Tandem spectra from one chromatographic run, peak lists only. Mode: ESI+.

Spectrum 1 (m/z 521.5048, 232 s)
mz,intensity
125.0403,49
133.0817,41
221.1387,63
229.9215,46
245.9446,54
266.1790,44
287.1795,61
303.2039,36
321.9277,44
351.7622,38
476.9923,51
498.4942,100
499.5166,44
506.0290,45
507.4996,46
511.0050,39
516.5068,61
519.0101,70

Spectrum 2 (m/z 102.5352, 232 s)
mz,intensity
79.0179,100
88.0225,77
97.0294,72

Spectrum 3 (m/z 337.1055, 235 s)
mz,intensity
125.0381,40
139.0361,31
151.1087,54
161.0140,35
162.9724,55
201.9334,15
234.9282,31
254.9387,61
265.0320,34
278.9053,33
286.9471,28
319.2865,45
337.1086,100

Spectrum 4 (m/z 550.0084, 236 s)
mz,intensity
89.0605,79
134.0858,44
151.9799,45
171.0569,52
207.1162,43
233.0702,50
247.9314,100
317.7007,50
332.9422,65
335.2204,46
349.1868,50
378.8371,57
488.1368,52
511.1399,43
519.0038,65
526.9820,65
527.4931,94
540.5034,59

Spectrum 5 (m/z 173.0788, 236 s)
mz,intensity
97.0674,68
109.1001,91
114.0892,91
130.9642,68
154.9920,68
167.9549,100

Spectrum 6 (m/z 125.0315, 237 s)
mz,intensity
99.0814,78
102.0398,100
107.0479,75
114.0896,86
125.0314,83

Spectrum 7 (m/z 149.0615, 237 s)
mz,intensity
148.0187,36
148.1009,27
148.9808,40
148.9999,29
149.0602,100

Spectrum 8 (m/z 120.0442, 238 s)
mz,intensity
84.9571,88
102.2709,32
102.9697,100
108.5091,63

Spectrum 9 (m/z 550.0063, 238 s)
mz,intensity
115.9605,58
161.0040,40
177.1126,44
228.9129,50
237.0783,50
241.0835,40
252.8924,46
339.9432,40
344.8393,42
351.6765,51
382.1915,40
428.1878,66
442.2759,42
526.9930,100
527.4990,65
531.5102,66
532.0190,64
538.5166,60

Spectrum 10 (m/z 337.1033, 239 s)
mz,intensity
90.0538,23
110.9748,22
209.1496,25
213.0083,27
261.0631,18
296.9570,22
296.9913,15
306.1360,15
313.2095,13
332.9603,9
333.1236,18
337.1078,100

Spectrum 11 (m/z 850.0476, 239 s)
mz,intensity
133.0840,45
232.9215,29
245.9423,34
357.9411,33
363.1844,31
411.2460,37
420.7785,32
431.9529,33
435.5247,38
536.6372,46
554.5184,43
576.7674,34
696.9838,33
745.8765,38
807.9958,100
808.4043,46
809.9855,36
850.0366,94

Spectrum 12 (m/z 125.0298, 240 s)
mz,intensity
123.9644,34
124.0441,45
125.0310,100
125.0558,34
125.0784,49

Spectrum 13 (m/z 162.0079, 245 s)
mz,intensity
84.9588,89
99.0636,50
125.9832,100
127.0288,18
127.0938,33
129.0465,69
139.9871,39
143.9939,43
145.0538,9
151.0671,37
162.0094,49

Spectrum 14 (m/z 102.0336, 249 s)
mz,intensity
79.0187,100
88.0233,97
89.0417,81
97.0273,75
97.0400,82

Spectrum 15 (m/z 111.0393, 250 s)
mz,intensity
87.0059,77
88.0204,89
96.0145,86
97.0321,95
100.0315,100
108.9547,77

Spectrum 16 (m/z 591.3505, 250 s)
mz,intensity
91.0534,6
105.0681,6
117.0687,7
167.0865,7
174.8109,6
179.0815,6
199.1379,7
222.0767,9
233.0671,6
233.1314,20
234.1352,8
278.1906,100
279.1930,37
280.1947,12
452.8442,9
453.0896,6
492.9622,7
562.7407,7

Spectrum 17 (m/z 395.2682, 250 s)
mz,intensity
117.8767,23
118.0866,100
119.0868,9
120.0036,5
120.1212,11
126.1497,9
217.1422,18
251.1344,17
260.9473,13
269.1255,14
278.1924,15
286.9773,10
291.1752,17
298.8578,14
299.0021,6
365.2025,11

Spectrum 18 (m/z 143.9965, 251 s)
mz,intensity
84.9602,100
88.9536,29
125.9823,21

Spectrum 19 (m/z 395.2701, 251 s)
mz,intensity
79.0196,13
113.0768,20
118.0875,100
118.1575,2
119.0891,20
153.0922,10
270.0003,18
278.1829,11
278.2152,12
281.1042,10
315.0134,14
337.1669,19
340.1191,13
342.9001,12
348.2030,15
356.1906,15
393.1823,12
393.2927,17

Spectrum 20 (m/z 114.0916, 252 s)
mz,intensity
82.5393,16
94.7526,19
111.1613,16
114.0932,100

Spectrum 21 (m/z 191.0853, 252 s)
mz,intensity
131.9306,79
143.9952,76
155.9811,22
162.0297,81
171.9681,87
172.0959,76
189.0711,100
191.0873,91

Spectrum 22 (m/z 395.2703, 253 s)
mz,intensity
95.0469,19
118.0878,100
119.0886,17
142.8738,24
244.9386,14
278.1920,14
327.2319,12
330.9392,12
337.1048,17
343.2168,13
347.1799,13
350.1719,20
353.3747,12
371.2489,14
372.2033,13
372.2570,11
377.3333,12
381.1117,17

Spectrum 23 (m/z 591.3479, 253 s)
mz,intensity
76.0734,26
89.0567,13
135.0104,13
153.0725,20
207.1149,19
233.1298,22
278.1910,100
278.9452,17
279.1922,15
285.1450,22
301.2132,12
337.1486,23
371.9962,13
433.9537,15
456.8170,17
470.9849,12
513.8130,18
582.3860,14

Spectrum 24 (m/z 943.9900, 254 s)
mz,intensity
120.0733,7
167.0839,9
185.0875,9
239.7640,7
318.9915,8
364.9973,9
373.6581,6
521.9196,7
562.7169,10
595.7360,8
717.5966,8
734.4049,7
760.8977,8
816.8248,7
848.7723,7
928.6274,7
941.4720,8
943.9879,100

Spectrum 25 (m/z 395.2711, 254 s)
mz,intensity
118.0865,100
123.0123,49
140.0670,31
195.1186,28
209.0833,71
231.0441,41
286.1292,42
299.1843,44
325.1421,45
347.1908,34
370.1923,34
376.1408,40

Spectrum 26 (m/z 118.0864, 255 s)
mz,intensity
82.8393,6
115.9850,18
118.0856,100

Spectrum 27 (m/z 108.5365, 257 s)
mz,intensity
87.0032,46
89.5076,27
98.5104,100

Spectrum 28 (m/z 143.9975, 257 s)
mz,intensity
84.9662,46
88.9498,44
115.9701,45
117.0215,49
143.9947,100

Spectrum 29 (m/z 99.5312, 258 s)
mz,intensity
88.0223,26
99.5324,100

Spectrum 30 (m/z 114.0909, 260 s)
mz,intensity
82.5356,12
107.1198,7
108.6064,7
114.0930,100

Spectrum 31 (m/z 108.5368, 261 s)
mz,intensity
87.0013,68
97.5165,39
98.0118,40
98.5123,100
99.5252,32

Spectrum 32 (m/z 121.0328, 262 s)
mz,intensity
79.0196,96
84.9607,77
88.0232,84
90.0463,71
97.0272,87
100.9463,16
102.0340,100
102.9737,59
103.0524,74

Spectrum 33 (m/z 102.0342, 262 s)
mz,intensity
84.9589,36
88.0233,100
88.1118,23
90.0180,44
97.0301,67
98.1004,20
100.0375,42

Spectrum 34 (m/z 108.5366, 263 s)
mz,intensity
88.5117,35
89.5059,40
90.9446,14
97.5125,31
98.5137,100
98.9271,5
99.5054,11

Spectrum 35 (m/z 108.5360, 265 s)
mz,intensity
94.9346,31
95.0082,85
96.0088,75
98.0118,100

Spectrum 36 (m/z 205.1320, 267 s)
mz,intensity
123.0763,39
179.0630,26
183.1455,38
196.1364,40
205.1342,100

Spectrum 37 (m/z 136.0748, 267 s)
mz,intensity
93.0439,41
117.0709,44
136.0723,100

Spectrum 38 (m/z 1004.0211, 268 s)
mz,intensity
82.9425,25
433.9703,36
477.5307,24
499.1523,31
538.7207,43
594.2864,29
599.0598,27
619.0812,24
653.1223,25
777.4104,34
806.3029,34
893.0870,41
909.1217,26
916.7260,29
943.9955,100
944.9782,34
949.3027,30
949.3456,25

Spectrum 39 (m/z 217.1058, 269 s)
mz,intensity
78.8977,100
90.9768,55
135.1144,61
158.1586,58
194.9799,48
198.1265,58
217.1022,64

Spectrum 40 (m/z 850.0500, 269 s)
mz,intensity
182.0172,32
253.1453,29
293.1530,36
381.9426,29
390.9583,38
441.9998,28
451.9353,39
564.9453,29
573.7634,36
576.3616,32
583.9846,30
598.2864,30
610.9516,32
616.2009,31
655.9891,46
675.9736,53
807.9972,100
808.0554,36

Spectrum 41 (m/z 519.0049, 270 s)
mz,intensity
89.0567,40
170.9737,47
205.1069,44
257.1335,56
267.1009,39
298.1160,55
331.1417,43
381.2048,53
385.0337,44
398.8235,46
453.9619,37
485.8028,38
492.9491,42
498.5051,47
498.9923,45
507.4940,100
510.3221,58
516.5157,38

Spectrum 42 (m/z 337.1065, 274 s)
mz,intensity
89.0643,33
239.2381,31
252.9113,26
258.1675,19
294.0523,52
296.8235,31
297.1695,20
299.9243,36
299.9966,44
317.1730,36
319.1907,25
319.2369,29
319.2917,48
320.1112,31
321.3074,33
328.0884,32
335.2241,23
337.1033,100

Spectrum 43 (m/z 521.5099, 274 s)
mz,intensity
95.0101,42
165.9450,50
252.9967,63
321.9278,43
326.8258,51
337.0574,43
369.9746,40
399.0182,38
416.0372,38
453.9832,59
462.0710,43
487.2061,37
498.4888,43
498.9881,100
507.1745,37
507.4945,47
508.0031,50
516.4843,47

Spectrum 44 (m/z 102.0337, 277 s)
mz,intensity
79.0159,87
83.9267,59
88.0218,100
91.0242,57
97.0283,68
100.0295,11

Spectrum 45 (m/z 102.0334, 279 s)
mz,intensity
79.0185,100
79.0319,29
79.0832,9
88.0234,63
91.0242,29
97.0263,57
100.0315,5
100.0813,10

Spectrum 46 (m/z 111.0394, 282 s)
mz,intensity
87.0044,52
88.0237,92
96.0130,31
97.0027,27
97.0295,51
99.0154,100
109.0543,29

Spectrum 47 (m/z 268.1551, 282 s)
mz,intensity
139.1134,88
140.1470,100
141.9556,54
155.1504,45
156.0729,78
177.0495,70
177.0680,85
186.0977,82
209.1179,72
214.1586,75
228.2304,99
231.1650,54
251.1972,67
252.2319,85

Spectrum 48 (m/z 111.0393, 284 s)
mz,intensity
76.0231,11
79.0178,100
99.0122,66
108.0250,89

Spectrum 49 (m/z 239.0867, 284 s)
mz,intensity
99.0438,80
111.0502,100
155.9686,95
179.0949,92
239.0869,81

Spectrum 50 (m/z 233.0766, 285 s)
mz,intensity
165.0933,43
167.9537,30
173.0831,47
201.0981,54
215.1403,46
217.1101,35
233.0746,100

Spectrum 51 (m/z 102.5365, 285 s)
mz,intensity
79.0178,56
84.9607,51
97.0274,100

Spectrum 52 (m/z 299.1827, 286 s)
mz,intensity
97.0733,18
159.0650,25
176.9756,23
200.9093,15
227.1238,26
227.2316,3
234.9009,9
235.1051,12
239.2289,20
240.9076,22
264.9189,6
267.0588,13
277.1222,21
283.2582,12
299.1864,100

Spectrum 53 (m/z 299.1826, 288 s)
mz,intensity
155.1975,12
175.1134,18
183.1697,10
215.0033,14
265.1454,20
276.8740,12
281.1776,28
283.1578,10
299.1822,100

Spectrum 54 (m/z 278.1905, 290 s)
mz,intensity
117.0925,28
127.1118,28
140.9933,32
149.0290,31
159.0023,28
180.0887,39
189.0738,5
192.0899,27
200.0564,30
205.0984,27
215.0907,9
218.1072,20
233.1279,13
237.0263,32
249.0439,29
254.9292,24
263.0842,14
278.1935,100

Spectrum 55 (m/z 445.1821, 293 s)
mz,intensity
119.0877,44
132.9878,35
133.0639,100
133.1735,29
134.0721,27
262.9457,13
297.1368,53
303.1764,50
331.2578,29
340.8714,26
344.0979,25
367.8405,27
388.2081,46
421.8194,44
426.9138,70
429.1955,50
430.2061,37
443.2999,55

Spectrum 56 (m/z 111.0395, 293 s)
mz,intensity
98.5124,100
99.0127,64
99.5312,59

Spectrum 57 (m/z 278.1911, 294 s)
mz,intensity
125.0893,84
134.0075,71
175.0450,59
175.8560,37
178.9833,56
179.1508,84
187.1326,70
191.0883,87
195.0300,38
202.0776,100
233.1340,86
234.1367,81
261.0760,79
274.1550,89

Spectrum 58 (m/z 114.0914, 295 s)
mz,intensity
100.3161,16
114.0917,100

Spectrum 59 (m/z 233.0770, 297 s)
mz,intensity
168.0645,18
189.0437,30
217.1041,26
233.0746,100

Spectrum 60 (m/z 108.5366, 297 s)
mz,intensity
86.0047,24
89.5038,26
98.5130,100
98.7927,27

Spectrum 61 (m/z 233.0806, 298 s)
mz,intensity
97.0635,31
111.0439,23
149.9380,49
173.0857,32
185.9677,27
194.9882,30
213.0198,40
216.0598,44
217.1065,35
233.0782,100

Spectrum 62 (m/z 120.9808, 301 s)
mz,intensity
84.9596,73
88.0261,100
97.9882,40
102.0338,47
102.9717,43
120.9802,43

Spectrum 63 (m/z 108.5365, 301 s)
mz,intensity
87.0032,24
97.5145,27
98.5104,100

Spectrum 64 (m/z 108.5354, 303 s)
mz,intensity
87.0033,49
87.2631,40
89.5058,54
93.2128,15
96.0127,24
97.5137,57
98.5105,100
98.5420,12
98.6921,12
105.3517,17

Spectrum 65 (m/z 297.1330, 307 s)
mz,intensity
99.0439,31
107.0870,21
121.1038,20
130.0604,21
133.0642,100
134.0694,21
142.9404,9
161.0141,25
163.1400,21
200.9544,15
222.2369,30
235.1264,22
243.1003,23
253.0916,37
257.2453,18
268.9561,25
276.0411,13
281.2077,25

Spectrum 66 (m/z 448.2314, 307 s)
mz,intensity
111.0398,33
133.0652,100
134.0637,28
144.9941,34
147.0649,30
155.0663,28
182.9922,31
195.0189,37
200.9967,30
279.1221,34
297.1357,79
297.1730,30
298.1295,34
299.1502,28
329.1697,32
378.9765,43
379.1003,28
387.9494,36

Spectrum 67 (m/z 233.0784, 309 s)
mz,intensity
101.0662,25
109.1001,19
157.1154,31
161.0419,34
190.9702,20
200.9263,4
210.9533,32
217.1073,26
228.9550,23
230.1538,10
233.0756,100

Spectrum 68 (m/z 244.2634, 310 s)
mz,intensity
125.0359,12
125.0982,20
127.1118,3
157.0855,10
187.0048,10
187.1598,18
203.1104,6
205.1384,11
212.1012,12
226.2564,15
227.1987,10
227.2496,11
241.9022,16
244.2632,100

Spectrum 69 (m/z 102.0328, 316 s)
mz,intensity
79.0173,60
88.0237,100
88.0969,23
92.1238,18
97.0263,67
98.0334,33

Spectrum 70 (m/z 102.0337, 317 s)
mz,intensity
79.0172,100
87.9981,58
88.0225,70
88.0447,60
97.0287,57

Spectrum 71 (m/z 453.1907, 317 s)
mz,intensity
111.0775,32
195.0383,31
216.9198,43
278.9320,52
300.8581,28
305.1282,39
325.1424,22
325.9602,33
334.8311,13
337.1086,33
359.9261,45
369.0575,28
392.8751,21
410.8189,23
411.1977,18
413.2764,36
451.1962,24
453.1845,100

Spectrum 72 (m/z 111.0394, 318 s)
mz,intensity
87.0032,88
88.0233,91
97.0273,72
99.0165,100

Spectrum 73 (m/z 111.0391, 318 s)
mz,intensity
77.9962,100
80.0123,84
88.0242,88
97.0291,96

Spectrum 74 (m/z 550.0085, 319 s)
mz,intensity
133.9730,33
197.9504,26
256.8310,25
285.9245,23
326.9265,45
337.1050,34
349.1387,24
406.7875,21
413.2644,24
414.9675,34
433.9428,41
437.9428,36
445.7654,27
519.0040,100
526.9872,30
527.4802,35
529.9807,31
537.9968,32

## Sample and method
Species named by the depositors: Homo sapiens
Mass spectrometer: maXis
Preparation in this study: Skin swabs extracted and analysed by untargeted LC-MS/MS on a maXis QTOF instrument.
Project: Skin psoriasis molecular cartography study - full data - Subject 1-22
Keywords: Skin, Psoriasis
